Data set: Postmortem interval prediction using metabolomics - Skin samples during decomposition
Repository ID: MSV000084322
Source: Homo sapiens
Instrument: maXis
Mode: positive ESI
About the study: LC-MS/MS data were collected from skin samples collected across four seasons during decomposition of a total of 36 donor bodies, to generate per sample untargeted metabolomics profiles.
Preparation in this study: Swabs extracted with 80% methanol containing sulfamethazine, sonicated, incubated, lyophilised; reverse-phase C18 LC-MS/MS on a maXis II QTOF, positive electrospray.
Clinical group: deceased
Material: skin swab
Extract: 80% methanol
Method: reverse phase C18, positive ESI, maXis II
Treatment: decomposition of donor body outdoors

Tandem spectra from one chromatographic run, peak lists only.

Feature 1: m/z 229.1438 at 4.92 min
mz,intensity
109.092,7
127.076,5
127.119,7
137.101,16
149.062,21
150.044,2
164.101,5
193.164,8
211.096,5
211.142,7
212.103,5
213.084,8
229.142,100

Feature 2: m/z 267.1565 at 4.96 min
mz,intensity
83.069,16
87.042,12
107.073,9
109.100,12
111.110,12
123.107,13
125.056,18
147.107,14
163.113,9
175.151,8
180.995,17
191.113,18
205.190,16
212.066,16
230.155,6
233.081,10
249.124,8
249.146,6
251.131,8
251.201,33
252.123,18
265.093,12
265.208,13
265.236,12
267.153,100

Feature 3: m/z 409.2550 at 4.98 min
mz,intensity
99.977,6
101.060,7
119.050,6
143.087,7
149.026,7
165.133,8
171.057,7
179.093,10
195.126,5
203.123,5
221.106,6
241.171,9
247.174,5
293.195,7
321.233,5
339.175,5
340.221,7
367.156,6
368.158,6
371.161,11
393.233,15
394.257,6
406.252,6
406.975,9
407.204,7
407.252,24
407.326,7
409.255,100

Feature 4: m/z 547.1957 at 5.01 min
mz,intensity
95.090,2
189.118,3
197.196,3
231.110,2
233.075,15
279.168,2
307.090,2
308.100,5
323.153,3
329.207,2
335.218,4
337.035,6
337.103,100
338.066,3
338.104,18
339.095,4
339.117,3
430.246,2
530.260,2
544.310,2
545.346,6

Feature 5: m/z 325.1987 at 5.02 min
mz,intensity
110.103,25
123.114,18
135.121,20
137.056,14
141.121,20
143.109,16
156.981,15
163.078,17
173.064,27
173.099,22
173.971,12
179.109,21
181.094,14
189.096,17
196.057,14
207.129,24
225.095,16
249.177,14
261.187,19
283.270,13
285.254,14
288.152,16
291.161,25
307.310,21
309.199,21
323.064,14
323.219,15
325.202,100

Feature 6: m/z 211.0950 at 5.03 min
mz,intensity
98.985,10
105.035,100
106.037,13
113.058,16
130.988,9
149.022,23
149.039,38
149.062,96
150.044,5
150.063,8
175.108,14
193.128,14
195.117,12
199.065,8
200.067,16
211.094,51

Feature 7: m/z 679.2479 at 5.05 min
mz,intensity
337.106,53
338.110,12
339.111,3
365.135,100
366.065,2
366.132,15
367.152,2

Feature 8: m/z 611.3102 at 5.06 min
mz,intensity
90.976,6
171.101,6
173.111,8
177.044,5
249.107,5
249.178,5
254.068,5
257.074,9
267.168,14
280.229,7
283.148,9
312.111,6
329.143,8
333.175,7
337.095,12
338.090,9
341.150,6
365.129,9
366.096,9
366.178,7
385.163,7
409.157,8
423.193,8
436.181,5
579.398,8
595.308,5
609.349,7
611.305,100

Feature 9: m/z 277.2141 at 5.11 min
mz,intensity
95.899,4
105.070,26
111.065,16
111.087,12
147.103,12
151.113,26
153.098,19
158.087,19
163.101,11
173.117,21
195.092,12
206.127,16
210.954,15
225.015,11
233.087,14
241.096,13
241.185,4
243.200,12
255.124,7
259.192,15
261.141,11
261.198,11
261.230,10
274.817,7
275.165,6
277.211,100

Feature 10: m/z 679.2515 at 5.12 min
mz,intensity
335.168,2
335.222,7
337.104,44
338.101,8
339.106,4
365.055,3
365.135,100
366.139,20
367.139,4

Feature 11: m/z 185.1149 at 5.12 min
mz,intensity
81.074,14
185.114,100

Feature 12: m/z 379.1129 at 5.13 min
mz,intensity
92.068,90
99.048,76
111.085,75
149.092,62
167.069,91
181.094,72
185.108,58
204.140,67
205.125,72
209.075,52
261.057,57
261.226,53
274.100,73
275.205,56
283.161,62
285.196,61
305.168,54
312.203,54
315.225,87
337.064,85
338.087,91
341.260,63
343.131,65
355.192,100
365.286,81
377.157,54
377.189,72
377.222,71

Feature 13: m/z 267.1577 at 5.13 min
mz,intensity
96.089,16
97.104,9
105.035,8
107.087,14
133.091,15
169.094,8
169.116,14
175.112,8
199.049,13
207.203,8
208.141,8
245.046,9
248.249,7
249.127,9
249.169,7
249.191,12
251.160,12
265.174,8
267.156,100

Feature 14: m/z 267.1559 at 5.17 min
mz,intensity
128.981,8
153.093,15
155.069,10
167.145,9
175.149,5
203.069,7
221.137,4
249.151,6
250.150,14
257.286,10
265.178,17
267.155,100

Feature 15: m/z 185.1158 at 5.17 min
mz,intensity
85.103,100
91.054,65
97.003,63
97.060,83
143.083,29
166.079,70
167.074,90

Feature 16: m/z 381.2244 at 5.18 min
mz,intensity
97.100,13
109.058,11
119.086,9
135.078,10
143.107,10
177.163,9
179.142,13
181.122,9
203.178,11
221.198,6
241.189,11
243.017,9
257.129,11
271.099,6
279.195,9
303.198,8
308.878,6
311.183,7
315.178,7
327.200,6
343.228,9
357.202,9
364.186,7
379.099,10
379.129,8
379.197,8
379.251,22
381.222,100

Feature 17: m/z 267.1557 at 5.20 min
mz,intensity
121.098,7
132.092,11
143.070,10
159.120,13
167.090,14
249.087,7
249.149,7
249.182,10
251.105,12
251.203,24
265.183,11
267.155,100

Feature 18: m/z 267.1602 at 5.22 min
mz,intensity
113.099,56
152.155,46
175.124,38
197.072,89
211.031,51
211.059,70
225.095,62
233.188,87
249.187,89
251.203,100
265.135,24
265.258,49

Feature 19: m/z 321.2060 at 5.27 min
mz,intensity
107.087,79
139.115,98
161.132,100
167.071,87
171.117,50
179.069,82
200.092,82
201.114,82
213.143,46
224.139,56
235.161,75
247.074,47
252.205,49
259.139,62
259.165,56
262.089,38
267.136,60
277.958,47
283.273,68
287.219,81
301.202,72
302.159,56
305.201,78
319.133,46
319.167,76
319.207,63

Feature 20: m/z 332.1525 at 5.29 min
mz,intensity
95.087,6
97.034,5
98.985,4
99.060,4
100.081,5
105.033,10
133.097,10
141.127,5
146.860,5
149.014,5
149.060,100
150.049,7
157.094,5
180.137,7
189.117,7
212.111,4
247.058,6
269.106,7
279.178,8
279.215,6
279.238,15
283.060,5
295.219,14
296.201,7
297.220,5
304.170,5
313.248,6
315.115,5

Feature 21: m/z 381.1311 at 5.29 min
mz,intensity
143.069,47
149.065,75
169.104,52
175.112,44
175.146,65
196.123,59
201.065,52
208.093,75
209.074,53
215.124,67
217.006,57
239.113,77
243.088,80
250.135,47
252.149,91
266.132,56
273.108,49
283.142,38
287.239,46
289.249,52
315.156,44
319.225,62
327.185,44
364.247,59
365.232,41
379.118,100
379.169,77
379.248,79

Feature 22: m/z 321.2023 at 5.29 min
mz,intensity
88.984,28
150.916,20
161.093,20
163.075,12
167.105,21
173.120,11
183.036,17
233.054,20
247.139,16
251.214,32
252.207,28
258.222,15
259.178,20
319.186,23
319.219,27
321.201,100

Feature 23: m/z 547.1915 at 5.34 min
mz,intensity
97.104,2
105.057,2
221.167,3
231.101,3
233.080,28
234.079,4
252.182,3
261.107,4
269.101,3
285.004,2
285.064,3
297.191,2
335.223,20
336.216,3
337.039,6
337.102,100
337.221,5
338.107,26
339.105,7
359.182,3
457.098,2
527.237,2
545.268,6
545.312,7
545.359,10

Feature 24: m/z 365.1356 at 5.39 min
mz,intensity
85.067,5
101.060,6
108.132,2
121.103,6
127.087,6
133.101,6
149.137,4
160.077,6
176.108,3
179.141,6
197.076,3
237.179,5
238.113,4
251.171,4
269.180,5
275.180,4
275.203,5
347.206,7
347.240,5
348.213,10
349.251,5
363.192,8
365.132,100

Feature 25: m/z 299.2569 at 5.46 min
mz,intensity
97.097,95
105.037,38
107.075,36
111.120,48
119.060,42
141.124,41
148.113,39
155.094,42
159.104,41
166.124,44
167.136,38
179.130,44
179.181,44
181.160,44
183.176,37
184.103,36
189.120,59
193.158,66
199.176,38
245.223,100
257.248,43
263.208,40
263.234,85
268.109,40
279.230,51
280.190,40
281.245,63
283.169,41

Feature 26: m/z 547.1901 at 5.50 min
mz,intensity
233.078,23
234.082,2
336.960,3
336.998,3
337.104,100
338.102,16
339.114,3
545.306,3
545.336,5

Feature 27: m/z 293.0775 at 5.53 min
mz,intensity
83.033,6
99.040,6
119.086,5
121.097,4
123.048,5
149.058,9
149.094,7
151.078,7
165.084,5
167.105,6
183.891,2
199.066,5
213.163,5
215.164,7
233.071,5
249.195,6
249.229,4
257.185,4
258.197,4
275.161,6
275.209,14
277.187,5
277.213,5
287.146,5
291.206,7
293.078,100

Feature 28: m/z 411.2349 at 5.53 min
mz,intensity
91.060,10
105.031,9
145.062,8
155.014,7
175.152,10
183.069,16
211.082,6
220.219,8
228.179,8
235.170,9
241.197,12
245.058,8
261.088,6
281.016,7
311.134,11
335.194,7
343.232,9
351.107,8
374.272,9
388.190,6
391.128,8
392.279,10
393.367,10
399.164,7
405.183,7
409.175,9
409.345,15
411.230,100

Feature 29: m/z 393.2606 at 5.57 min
mz,intensity
111.103,3
113.099,3
145.103,2
149.029,3
149.065,3
161.099,4
166.977,2
177.085,3
179.113,2
186.118,2
189.078,2
195.139,3
196.124,3
225.049,2
233.079,2
233.177,3
247.170,3
251.179,2
291.244,2
315.144,2
341.089,2
342.185,2
355.211,3
373.204,2
373.238,3
384.251,3
391.256,14
393.261,100

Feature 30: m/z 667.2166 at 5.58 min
mz,intensity
233.075,6
261.101,2
335.215,2
335.233,2
337.104,100
337.238,8
338.106,25
339.106,3
339.247,16
349.190,5
350.197,2
351.215,5
353.046,2
353.099,14
354.095,2
373.230,3
665.357,2

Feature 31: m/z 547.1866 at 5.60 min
mz,intensity
126.037,3
216.118,3
233.081,16
234.082,4
243.203,3
267.122,3
309.163,3
333.121,3
335.221,3
337.104,100
338.018,2
338.104,29
339.078,3
348.178,3
349.163,2
385.312,2
545.220,2
545.338,7

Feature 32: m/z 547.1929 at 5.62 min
mz,intensity
95.082,2
125.093,2
160.126,4
182.055,2
199.090,2
213.094,2
233.076,18
283.212,2
307.163,2
333.200,2
335.220,5
337.002,4
337.102,100
337.203,2
337.233,4
338.109,23
338.238,3
339.006,2
339.100,3
340.112,3
545.176,5
545.305,3
545.331,4

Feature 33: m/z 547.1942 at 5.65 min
mz,intensity
93.072,2
99.081,2
125.128,2
233.013,3
233.075,21
261.112,4
268.166,2
277.185,3
335.224,2
337.002,2
337.104,100
337.229,4
338.113,19
338.239,3
339.086,4
353.171,3
357.254,3
545.187,4
545.306,5
545.351,8

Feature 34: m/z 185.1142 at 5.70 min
mz,intensity
138.100,9
185.113,100

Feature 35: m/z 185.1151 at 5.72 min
mz,intensity
111.114,10
137.123,16
148.088,12
169.089,10
185.113,100

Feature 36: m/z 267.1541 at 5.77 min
mz,intensity
107.091,14
109.061,8
113.101,17
121.103,12
125.092,8
127.109,11
135.115,9
167.109,12
193.123,7
197.002,7
205.189,10
206.201,8
209.072,9
222.197,7
223.200,9
231.110,7
233.069,7
236.183,8
248.149,11
249.144,6
251.195,11
265.257,13
267.156,100

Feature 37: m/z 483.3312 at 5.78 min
mz,intensity
151.111,14
168.164,16
175.106,26
193.108,14
197.124,25
225.167,14
234.161,26
247.084,14
254.175,15
265.160,13
271.206,18
293.219,29
305.247,14
313.287,15
322.198,17
334.054,19
342.214,14
356.245,19
401.292,15
410.123,16
419.329,25
429.312,13
448.334,22
449.327,16
465.234,21
465.329,100
466.230,18
466.330,28

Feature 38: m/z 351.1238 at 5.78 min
mz,intensity
107.071,14
127.151,11
140.168,7
145.101,10
151.098,13
165.077,12
167.069,15
195.108,10
233.085,7
233.119,9
237.106,11
253.138,9
259.174,11
265.180,6
271.218,8
277.193,14
277.229,18
278.229,7
307.126,10
316.234,9
330.174,12
331.201,7
333.303,9
336.272,11
343.209,6
349.199,26
349.234,5
351.122,100

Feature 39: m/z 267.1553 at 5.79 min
mz,intensity
97.104,11
119.082,8
136.967,6
141.074,7
141.115,7
155.049,4
169.181,6
183.963,2
185.089,6
205.190,15
211.111,5
233.180,7
249.164,8
249.224,12
250.140,6
251.161,6
251.203,8
251.803,3
267.155,100

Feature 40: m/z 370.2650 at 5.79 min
mz,intensity
91.056,19
93.061,9
111.046,9
121.080,11
125.098,7
137.131,11
161.137,9
163.061,7
163.081,13
165.094,8
167.098,12
185.013,6
195.127,6
217.060,7
227.112,8
237.190,12
259.204,7
277.212,54
278.213,10
323.220,8
327.194,16
345.155,7
345.209,36
346.217,15
351.200,7
351.246,100
352.265,7
368.235,7

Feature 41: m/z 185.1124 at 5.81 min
mz,intensity
139.130,3
160.851,4
167.103,10
185.115,100

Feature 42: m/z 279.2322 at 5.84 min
mz,intensity
96.093,55
121.103,76
123.119,89
127.123,80
137.143,62
138.132,88
151.112,93
165.124,64
166.048,46
166.085,57
167.138,61
169.115,59
175.154,51
177.134,65
179.170,99
197.116,68
203.187,64
205.103,81
209.165,57
221.023,62
221.231,82
239.092,58
243.210,70
260.200,66
261.221,41
262.224,59
263.181,41
263.236,100

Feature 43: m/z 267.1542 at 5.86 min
mz,intensity
95.047,10
95.090,10
105.029,14
110.072,4
123.007,9
143.111,13
153.097,10
163.138,14
169.114,7
183.999,9
220.171,10
223.134,9
231.144,11
232.213,10
249.139,10
249.182,9
249.245,10
250.219,8
265.253,11
267.154,100

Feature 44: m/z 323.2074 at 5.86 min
mz,intensity
95.086,14
98.990,17
123.087,12
136.986,17
137.001,17
138.977,15
156.951,11
156.994,13
160.991,6
208.997,3
213.039,28
213.055,33
221.118,16
224.163,12
238.969,18
269.124,13
277.222,9
287.176,10
298.999,11
302.216,15
307.178,11
307.243,13
321.188,13
321.240,7
323.206,100

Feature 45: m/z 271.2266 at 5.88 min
mz,intensity
95.089,21
109.107,9
124.085,10
125.072,10
151.155,12
169.122,11
175.155,7
177.167,6
191.181,8
206.201,12
209.063,9
211.177,9
235.201,23
252.182,6
253.194,8
253.221,9
255.241,8
261.108,8
271.223,100

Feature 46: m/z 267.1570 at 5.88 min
mz,intensity
83.047,5
135.087,13
151.112,16
175.153,5
205.203,14
209.119,25
211.139,9
221.207,14
231.140,14
231.216,11
232.804,4
248.216,7
248.949,16
249.153,18
249.225,10
250.155,17
251.146,13
265.264,18
267.156,100

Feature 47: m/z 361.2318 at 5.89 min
mz,intensity
105.034,34
140.077,3
149.065,11
151.079,9
163.049,15
163.077,100
164.046,7
164.083,31
171.092,8
185.113,8
189.107,4
247.138,7
258.161,5
272.221,9
279.223,9
311.012,4
317.194,7
320.289,3
327.222,7
359.183,7
359.221,3

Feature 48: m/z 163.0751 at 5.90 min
mz,intensity
101.101,20
105.034,58
107.065,9
163.078,100

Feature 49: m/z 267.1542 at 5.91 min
mz,intensity
95.081,11
143.109,7
191.102,7
205.188,8
209.176,7
214.982,9
219.024,7
231.214,11
243.128,8
250.147,11
251.200,20
267.158,100

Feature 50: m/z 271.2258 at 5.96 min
mz,intensity
81.072,69
82.073,38
94.073,39
99.049,55
105.033,57
115.117,36
133.102,46
136.112,40
149.068,42
149.130,53
152.140,49
155.105,75
157.132,53
161.138,49
164.148,42
175.145,61
183.118,56
205.207,57
211.169,59
217.037,43
217.171,42
230.112,48
235.213,100
236.196,52
237.178,45
252.184,33
253.232,46
257.131,70

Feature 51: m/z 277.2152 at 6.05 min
mz,intensity
95.085,36
99.079,16
125.079,15
133.096,16
135.117,14
147.075,15
160.991,14
166.100,7
171.115,15
179.131,11
180.150,12
181.131,12
195.134,11
197.017,30
207.136,16
215.021,3
221.120,10
221.149,10
225.024,10
237.146,12
255.125,7
259.186,16
261.223,12
273.134,11
274.139,13
277.212,100
